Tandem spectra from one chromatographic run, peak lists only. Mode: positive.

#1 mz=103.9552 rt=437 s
77.9076:122 82.0182:112 86.0599:999

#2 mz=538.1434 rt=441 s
91.0572:31 149.0450:34 167.0552:113 223.0634:793 225.0432:331 227.0216:56 281.0491:149 281.2948:50 282.2774:204 283.2818:138 297.0811:32 299.0607:999 299.0926:57 397.0601:35 418.9908:32 503.1113:35

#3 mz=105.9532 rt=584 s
88.0504:684 88.0757:186 105.9536:999

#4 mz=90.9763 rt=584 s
84.9456:81 88.0041:999 89.0017:225

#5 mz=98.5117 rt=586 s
77.9987:92 81.0445:63 87.0039:999 90.9475:292 96.0092:81

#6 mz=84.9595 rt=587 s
78.0864:6 84.9596:999

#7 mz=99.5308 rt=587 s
79.0178:100 82.0287:38 82.0652:40 83.0853:42 87.0041:41 88.0041:999 97.0093:537

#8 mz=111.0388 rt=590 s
77.9987:49 79.0178:67 87.0039:475 88.0040:999 90.9475:43 94.0287:20 96.0092:39 97.0093:478 99.0132:47

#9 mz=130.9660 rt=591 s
77.9987:165 87.0039:999 88.0040:70 90.9474:27 96.0091:38 97.0092:22 99.0134:43 113.9633:888 114.9655:31 115.9636:24 125.9606:22

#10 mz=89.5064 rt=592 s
77.9987:89 87.0039:999

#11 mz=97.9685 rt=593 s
77.9987:80 86.0063:124 87.0039:999 88.9520:24 90.9475:387 96.0090:86

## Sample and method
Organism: Homo sapiens
MS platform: Q Exactive
Extract: methanol-water (1:1)
Clinical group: no disease reported
Material: tooth powder
Method: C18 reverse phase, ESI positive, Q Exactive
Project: phase2 1000 teeth
